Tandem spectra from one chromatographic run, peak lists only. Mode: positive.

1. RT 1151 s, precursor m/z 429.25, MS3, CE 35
- dominant [>33%]: 226.1025,244.1019
- intermediate [8-33%]: 370.5905,227.1393
- minor [<8%]: 412.2262,197.1864,167.0303,154.1909,401.4652,381.1690,208.2818,149.2146,143.0784,196.1174

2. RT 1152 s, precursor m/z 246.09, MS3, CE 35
- dominant [>33%]: 218.1868,228.0938,200.0749
- intermediate [8-33%]: 186.2570
- minor [<8%]: 229.0452,182.3492,198.8929,131.8630,210.0568

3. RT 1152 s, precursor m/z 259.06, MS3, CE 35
- dominant [>33%]: 241.0674
- minor [<8%]: 213.0757,223.0048,147.9999,195.1207,130.1429

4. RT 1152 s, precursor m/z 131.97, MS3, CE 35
- dominant [>33%]: 85.9549

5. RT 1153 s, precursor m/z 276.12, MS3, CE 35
- dominant [>33%]: 258.1151,248.1614
- intermediate [8-33%]: 230.1489,186.0847
- minor [<8%]: 210.1870,167.9408,132.0825,143.9768,138.0024

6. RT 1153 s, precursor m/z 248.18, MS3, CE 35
- dominant [>33%]: 230.2411

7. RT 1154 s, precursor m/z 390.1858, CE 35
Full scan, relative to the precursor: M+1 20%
- dominant [>33%]: 259.0330
- intermediate [8-33%]: 131.9786
- minor [<8%]: 240.9207

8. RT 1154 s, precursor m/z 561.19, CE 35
- dominant [>33%]: 543.2852,340.1252
- intermediate [8-33%]: 460.2742,489.4005
- minor [<8%]: 358.3505,303.1898,461.2648,244.1489,268.0161,471.2433,250.0657,443.3934,445.0981,544.4128

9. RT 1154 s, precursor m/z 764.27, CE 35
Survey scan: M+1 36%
- dominant [>33%]: 543.3548
- intermediate [8-33%]: 746.4327
- minor [<8%]: 692.3778,663.1408,453.3592,351.0394,561.3251,471.3421,745.7994,674.5541,728.0978,633.2375

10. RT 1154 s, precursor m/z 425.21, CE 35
- dominant [>33%]: 294.0602,367.2426,156.0689
- intermediate [8-33%]: 407.2971,276.1370,378.1633,406.4163,379.0941,251.0833
- minor [<8%]: 278.2116,273.8941,269.2029,157.1516,389.3914

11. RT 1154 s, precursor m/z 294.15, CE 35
- dominant [>33%]: 276.1468
- minor [<8%]: 248.0589,258.1924,144.0602

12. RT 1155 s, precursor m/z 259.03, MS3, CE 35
- dominant [>33%]: 241.0402
- minor [<8%]: 213.0636,223.0518,195.1778

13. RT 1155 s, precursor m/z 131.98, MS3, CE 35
- dominant [>33%]: 85.9076

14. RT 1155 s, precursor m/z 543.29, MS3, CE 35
- dominant [>33%]: 340.1792,358.1700,471.2098,351.1971
- intermediate [8-33%]: 453.0712
- minor [<8%]: 525.0729,249.9890,286.3480,432.1706,382.7924,226.1686,326.2620,244.3200,341.2944

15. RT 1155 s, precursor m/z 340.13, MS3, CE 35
- dominant [>33%]: 250.0742
- intermediate [8-33%]: 268.1211
- minor [<8%]: 124.8921,147.8900,190.1845,209.4957,165.2754

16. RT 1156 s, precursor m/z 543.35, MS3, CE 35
- dominant [>33%]: 453.2442,351.0969
- intermediate [8-33%]: 244.1217,231.8378,340.0906,226.0712
- minor [<8%]: 454.4108,471.3737,282.1505,167.1753,342.3171,241.9454

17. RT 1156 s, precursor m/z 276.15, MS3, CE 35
- dominant [>33%]: 258.1408,248.0711
- intermediate [8-33%]: 230.1859,210.1225
- minor [<8%]: 186.0552,132.0459,167.9142,144.0577

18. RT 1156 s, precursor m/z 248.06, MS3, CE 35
- dominant [>33%]: 230.2292
- minor [<8%]: 201.8197,212.2675

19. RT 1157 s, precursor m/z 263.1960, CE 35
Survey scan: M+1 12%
- dominant [>33%]: 132.0589
- minor [<8%]: 181.0273,172.9136,245.9413

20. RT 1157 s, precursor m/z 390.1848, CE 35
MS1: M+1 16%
- dominant [>33%]: 259.0365
- intermediate [8-33%]: 132.0217
- minor [<8%]: 241.1689

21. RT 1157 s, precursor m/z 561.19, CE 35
- dominant [>33%]: 543.2728,340.2401,460.3259
- intermediate [8-33%]: 489.3433,303.1752,471.2908
- minor [<8%]: 358.1187,250.0331,173.9543,501.3207,244.2167,453.2475,544.3497,429.1837

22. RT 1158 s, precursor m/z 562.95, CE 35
- dominant [>33%]: 544.2794,341.2031,490.1522,340.1579,545.2893,461.1898
- intermediate [8-33%]: 304.1738,303.2422,460.2762,472.3348,430.9071,527.3760,358.9893,342.0768

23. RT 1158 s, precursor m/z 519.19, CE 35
- dominant [>33%]: 447.3154,429.2981,501.2950,316.2034
- intermediate [8-33%]: 411.2954,226.0584
- minor [<8%]: 298.2899,430.4323,244.1750,261.1048,351.3172,459.3486,461.3789,403.1568

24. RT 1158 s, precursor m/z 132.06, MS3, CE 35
- dominant [>33%]: 85.9442

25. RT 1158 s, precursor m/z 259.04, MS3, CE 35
- dominant [>33%]: 241.1050
- intermediate [8-33%]: 213.0235
- minor [<8%]: 223.0506,148.0257,194.9572,129.9658

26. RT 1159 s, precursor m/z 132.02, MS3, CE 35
- dominant [>33%]: 86.0204

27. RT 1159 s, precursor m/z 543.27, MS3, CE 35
- dominant [>33%]: 340.1072,471.2797
- intermediate [8-33%]: 453.2202,358.2171,244.1906,351.2884,307.2744
- minor [<8%]: 268.3303,208.1172,232.1275,525.4579,515.3276,440.3201,483.4742

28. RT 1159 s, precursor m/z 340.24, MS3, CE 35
- dominant [>33%]: 250.0960
- intermediate [8-33%]: 125.0210,148.0164
- minor [<8%]: 268.0200,134.1045,159.9962,232.0552

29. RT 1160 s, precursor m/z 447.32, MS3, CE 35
- dominant [>33%]: 429.1539,346.3023
- intermediate [8-33%]: 244.3162,225.9479

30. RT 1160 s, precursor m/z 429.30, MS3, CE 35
- dominant [>33%]: 226.1488,244.1761
- minor [<8%]: 242.5959,411.2129,388.0310,381.0918

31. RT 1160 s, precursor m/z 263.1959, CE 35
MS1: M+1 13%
- dominant [>33%]: 132.0592
- minor [<8%]: 244.9079,85.8734

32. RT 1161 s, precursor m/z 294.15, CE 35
- dominant [>33%]: 276.1705
- minor [<8%]: 248.1550,258.2071

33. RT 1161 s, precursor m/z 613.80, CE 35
- dominant [>33%]: 460.3014
- intermediate [8-33%]: 516.7742,497.9701,577.2169,467.2761,482.9706,500.4871,556.2303,553.3926,482.0576,461.3511,528.0880,289.2861,356.0537

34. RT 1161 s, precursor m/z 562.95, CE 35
- dominant [>33%]: 544.3000,341.1911
- intermediate [8-33%]: 340.2053,461.3153,472.3533,490.3035,545.4041,431.0809,491.2332,342.1344,304.0887
- minor [<8%]: 446.4295,445.0284,460.1998

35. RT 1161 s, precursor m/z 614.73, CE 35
- dominant [>33%]: 483.1967,462.3329
- intermediate [8-33%]: 556.4078,568.1417,489.2513,352.1555,498.0217,404.0092,578.5179,496.1922,597.3423,581.2790,406.3264,272.1340

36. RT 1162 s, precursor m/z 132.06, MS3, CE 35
- dominant [>33%]: 85.9758

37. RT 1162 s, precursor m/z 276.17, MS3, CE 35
- dominant [>33%]: 258.1071,248.0659
- intermediate [8-33%]: 230.2063
- minor [<8%]: 210.0302,132.0797,144.0659,186.0782,220.1069

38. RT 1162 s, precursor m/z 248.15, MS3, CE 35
- dominant [>33%]: 230.2477
- minor [<8%]: 162.8723,95.8119

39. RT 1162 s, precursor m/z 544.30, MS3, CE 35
- dominant [>33%]: 341.1417,359.2012,454.1504,352.1301
- intermediate [8-33%]: 472.2758,340.2983,342.1049,251.0122,351.3116,527.2321,360.0994,227.2802,453.2721,226.1967

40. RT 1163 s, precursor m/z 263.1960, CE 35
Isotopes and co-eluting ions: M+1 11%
- dominant [>33%]: 132.0287
- intermediate [8-33%]: 245.0730
- minor [<8%]: 85.8811,189.0826,246.2220,212.0406,200.1421,217.0623,161.9648,219.1985,235.1606,147.1710,177.9097

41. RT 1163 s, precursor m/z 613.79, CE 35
- dominant [>33%]: 460.3569,498.3787,523.5439
- intermediate [8-33%]: 548.9073,556.2002,291.0211,528.4587,497.1826,355.4310,555.4768,461.2825,604.9686,567.6990,578.3030

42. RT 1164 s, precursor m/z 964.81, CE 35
- dominant [>33%]: 673.0573,774.4095,918.0023,845.9791,849.6237,717.1464
- intermediate [8-33%]: 930.8318,923.8797,723.0115,637.9842

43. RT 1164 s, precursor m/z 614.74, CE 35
- dominant [>33%]: 483.0982,460.7859,461.5510,597.4399,465.6543,556.1818,484.3558
- intermediate [8-33%]: 546.4072,498.2526,477.3475,467.2297,412.1863,595.8358,452.0977

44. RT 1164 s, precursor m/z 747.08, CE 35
- dominant [>33%]: 668.5594,681.1974,730.5682,643.5032,739.3150,616.1025,438.3612
- intermediate [8-33%]: 628.9528,632.5007,665.0540,728.3635,429.0726,512.8910,605.0956

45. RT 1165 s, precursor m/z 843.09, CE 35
- dominant [>33%]: 727.1210,784.7528,678.4477
- intermediate [8-33%]: 775.3828,768.3438,781.8867,716.9951,581.4526,549.0349,745.4340,825.5858,824.4269,490.2104,689.2449

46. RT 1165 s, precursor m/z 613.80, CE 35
- dominant [>33%]: 460.2792,461.3590,567.0279,550.1478,333.1104,545.4113,336.1309,472.5442,554.8480
- intermediate [8-33%]: 481.9500,528.9911,576.2394,441.1594

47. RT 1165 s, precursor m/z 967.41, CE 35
- dominant [>33%]: 949.1037,836.0020,543.4745,949.7922,697.5239,921.9428,848.3257,560.4936
- intermediate [8-33%]: 746.1196,821.3166,876.4508,924.7807,526.5396,931.3786

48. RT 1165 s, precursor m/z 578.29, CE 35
- dominant [>33%]: 447.1858
- intermediate [8-33%]: 446.5341
- minor [<8%]: 272.1592,402.9694,424.9825,462.2476,316.1170,461.2106,520.5165,460.2817,510.1231,378.1744,451.0892

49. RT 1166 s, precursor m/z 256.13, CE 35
- dominant [>33%]: 155.9776,238.1210,210.0539
- minor [<8%]: 109.9360,165.9796

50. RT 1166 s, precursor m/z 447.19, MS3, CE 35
- dominant [>33%]: 272.0089
- intermediate [8-33%]: 402.9278,226.1184,316.1520,385.9935,299.8436
- minor [<8%]: 342.8343,317.1432,357.0164,301.0629,317.9265,429.2133

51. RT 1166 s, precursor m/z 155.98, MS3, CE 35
- dominant [>33%]: 109.9236
- minor [<8%]: 94.9396,137.8638

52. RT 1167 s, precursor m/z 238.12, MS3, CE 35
- dominant [>33%]: 210.0872

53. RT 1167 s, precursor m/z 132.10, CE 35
- dominant [>33%]: 85.9192

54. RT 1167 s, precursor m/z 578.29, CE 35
- dominant [>33%]: 447.0792
- minor [<8%]: 559.3660,462.4116,460.3311,271.9882

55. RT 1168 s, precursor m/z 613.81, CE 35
- dominant [>33%]: 460.2821,481.9946,371.6559,553.5565,562.8720,567.1211,461.4177
- intermediate [8-33%]: 472.0297,590.1657,483.3931,528.2631,513.1082,581.1666,440.2476

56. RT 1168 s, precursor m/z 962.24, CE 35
- dominant [>33%]: 943.4307,555.5001,904.5218,440.4217,831.2287,556.6091
- intermediate [8-33%]: 844.2678,899.5815,719.3550,475.8178,915.9052,786.8126,728.3850,945.3296

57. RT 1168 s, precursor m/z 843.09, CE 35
- dominant [>33%]: 656.2866,711.9952,688.6496,776.6523,471.1715,742.8155,825.2292,774.4355,725.5489,562.4960,680.3480
- intermediate [8-33%]: 391.2540,583.1706,692.8027

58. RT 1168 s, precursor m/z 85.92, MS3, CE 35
- dominant [>33%]: 68.9157

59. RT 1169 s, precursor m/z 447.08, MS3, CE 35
- dominant [>33%]: 271.9914
- intermediate [8-33%]: 226.1878,403.1421,385.9032,299.7499,402.5061
- minor [<8%]: 316.0881,300.6824,356.8018,429.3425,317.6751,331.3739,411.1845,198.5893

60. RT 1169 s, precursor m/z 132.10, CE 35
- dominant [>33%]: 85.9407

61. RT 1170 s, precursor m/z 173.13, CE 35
- dominant [>33%]: 155.0068,116.0116,126.9036,156.0587
- intermediate [8-33%]: 116.8673,129.9763,146.0932,115.0756,144.9586,96.9037,83.9071,130.9850,125.0251

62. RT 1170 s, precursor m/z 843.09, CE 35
- dominant [>33%]: 711.2553,785.1508,814.4228,806.6419,818.9059,623.6121,776.8093,522.2505,782.9617
- intermediate [8-33%]: 482.0431,778.6563,726.9240,622.4598,808.4923

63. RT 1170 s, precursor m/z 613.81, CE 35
- dominant [>33%]: 460.3395
- intermediate [8-33%]: 556.3266,483.1524,206.2448,594.9296,467.1279,496.2030,498.3455,578.0618
- minor [<8%]: 548.2529,591.2028,461.2811,482.3702,442.3871

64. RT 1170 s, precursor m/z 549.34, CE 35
- dominant [>33%]: 418.2374
- minor [<8%]: 327.8408,503.1243,480.9683,437.0533

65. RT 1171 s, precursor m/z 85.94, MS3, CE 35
- dominant [>33%]: 69.0321

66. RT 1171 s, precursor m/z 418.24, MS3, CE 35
- dominant [>33%]: 372.2517,305.1581
- intermediate [8-33%]: 287.2649,338.2847
- minor [<8%]: 356.2442,387.6927,382.3023,400.1948,329.2680

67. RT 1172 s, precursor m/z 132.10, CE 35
- dominant [>33%]: 85.9298

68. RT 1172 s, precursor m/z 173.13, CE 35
- dominant [>33%]: 156.1916,131.9643,127.0914,155.1060
- intermediate [8-33%]: 100.8513,142.8842,112.0576,110.9064

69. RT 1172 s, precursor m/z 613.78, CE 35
- dominant [>33%]: 460.1643,482.1294,497.6800
- intermediate [8-33%]: 500.3146,555.4166,588.7252,482.7821,398.0562,334.0623,466.2640,577.1212,261.0336,547.7455,403.0517

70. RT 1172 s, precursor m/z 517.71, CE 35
- dominant [>33%]: 460.3634,449.1919
- intermediate [8-33%]: 392.3377,421.2581,402.3504,488.3536,325.1789,387.2113,386.1226,472.2459,428.1494,249.0523,401.3025,467.5015

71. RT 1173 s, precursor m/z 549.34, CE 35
- dominant [>33%]: 418.2552
- minor [<8%]: 492.2971,417.1108,477.0660,501.5625,291.2030,439.1852,469.7697,419.0470

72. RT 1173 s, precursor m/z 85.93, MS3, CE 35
- dominant [>33%]: 69.0278

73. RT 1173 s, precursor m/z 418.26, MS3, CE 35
- dominant [>33%]: 372.2211,305.1255
- intermediate [8-33%]: 287.2083
- minor [<8%]: 338.2865,356.2748,241.2936,360.1077

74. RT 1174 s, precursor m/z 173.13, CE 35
- dominant [>33%]: 137.9733,132.1063,127.1398
- intermediate [8-33%]: 70.0768,84.0975

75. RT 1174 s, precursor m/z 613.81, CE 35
- dominant [>33%]: 460.3662,548.2189,461.3466,604.8541
- intermediate [8-33%]: 577.2362,496.5614,482.2427,577.8784,355.1365,498.1927,483.0874,554.1141,594.3583,494.2353

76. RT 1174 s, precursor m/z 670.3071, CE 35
- dominant [>33%]: 612.3512,538.8914,541.5660,556.5314,652.4781,625.6083,610.8865
- intermediate [8-33%]: 640.1260,494.9432,632.1486,520.5298,258.9987,651.6823,552.4473

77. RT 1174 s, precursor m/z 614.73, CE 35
- dominant [>33%]: 548.9483,554.3720,461.3196,482.9792,596.4168,462.3757,499.5154,468.1828
- intermediate [8-33%]: 501.5744,597.1909,579.1343,485.1232,400.3539,570.4533

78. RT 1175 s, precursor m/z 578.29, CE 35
- dominant [>33%]: 447.1491
- intermediate [8-33%]: 446.5312
- minor [<8%]: 462.1019,272.0343,560.4925,460.4730,532.2441,318.1057,403.0232,463.3621,561.3826,498.4113,356.0534

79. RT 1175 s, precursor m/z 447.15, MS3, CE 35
- dominant [>33%]: 271.9659,403.1049
- intermediate [8-33%]: 226.1287,386.0203
- minor [<8%]: 299.7191,317.3503,428.8307,315.8123,356.3232,255.1382,343.2635,367.0604,300.9791,382.5196

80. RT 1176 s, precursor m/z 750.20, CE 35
- dominant [>33%]: 740.5916,732.4030,457.2025,557.2651,632.2838,731.6894,569.0494,718.2969,682.4137,619.3120,472.3051,692.0300,642.0100,634.3256

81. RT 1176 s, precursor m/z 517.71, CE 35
- dominant [>33%]: 460.4954,386.1786,403.2852,459.1011,471.2715,306.2032
- intermediate [8-33%]: 500.2706,448.8358,419.4601,412.7495,386.9951,439.0833,472.3095,402.2961

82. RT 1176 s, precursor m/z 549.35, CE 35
- dominant [>33%]: 418.3039
- minor [<8%]: 492.1717,503.2891,424.4442,513.0853,483.3190

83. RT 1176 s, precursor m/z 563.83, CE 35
- dominant [>33%]: 545.3859,340.0966
- intermediate [8-33%]: 342.1982,462.3226,447.1663,473.4653,341.3441,546.5245,432.3480,433.0914,528.3395
- minor [<8%]: 431.5048,463.2972,444.8139

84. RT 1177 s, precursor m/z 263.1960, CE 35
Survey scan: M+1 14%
- dominant [>33%]: 246.0888,228.0915
- intermediate [8-33%]: 218.0688,135.0042,205.9932
- minor [<8%]: 247.2035,131.9396,144.0276,220.0466,202.2479,235.8667,204.1484,182.2083,174.1132

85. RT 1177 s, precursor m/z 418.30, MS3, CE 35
- dominant [>33%]: 372.3119,305.0774,287.2076
- intermediate [8-33%]: 338.2673
- minor [<8%]: 356.2961,259.2933,374.5693,390.2187

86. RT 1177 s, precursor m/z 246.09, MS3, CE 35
- dominant [>33%]: 228.1532,200.1402,218.1499,186.1615
- intermediate [8-33%]: 139.1998,182.1663,86.2839
- minor [<8%]: 71.2956,173.8463

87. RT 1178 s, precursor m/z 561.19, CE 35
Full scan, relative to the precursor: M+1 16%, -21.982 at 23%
- dominant [>33%]: 543.2726,340.1354,460.2213
- intermediate [8-33%]: 471.3334,489.3312
- minor [<8%]: 501.2748,358.2346,544.1946,250.1559,244.1628,268.1653,453.1020,226.1132,387.1105

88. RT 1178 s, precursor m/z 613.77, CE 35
- dominant [>33%]: 482.1960,497.0061,460.4481,498.2487
- intermediate [8-33%]: 461.4770,595.5297,554.2231,577.6166,292.0989,475.9100,459.2683,578.3681,567.6156,377.3885

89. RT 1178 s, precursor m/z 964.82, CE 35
- dominant [>33%]: 773.0945,673.9927,833.2549,948.0021,896.1816
- intermediate [8-33%]: 844.9551,716.0331,791.3088,922.1328

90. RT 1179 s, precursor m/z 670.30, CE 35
- dominant [>33%]: 652.2756,539.2341,532.4768
- intermediate [8-33%]: 609.9254,602.0685,604.8535,624.1331,607.8071,533.1844,613.0120,661.0954,370.1816,613.6310,551.9810

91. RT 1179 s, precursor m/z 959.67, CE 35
- dominant [>33%]: 857.0297,893.6960,554.4016,907.7554,463.4484,923.2520,828.6528,847.9973,684.3934,624.8107,862.8951,891.1954
- intermediate [8-33%]: 723.0385,845.6558

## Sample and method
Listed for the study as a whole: food metagenome, blank sample
MS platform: LTQ-FT (Thermo Fisher Scientific)
Sample: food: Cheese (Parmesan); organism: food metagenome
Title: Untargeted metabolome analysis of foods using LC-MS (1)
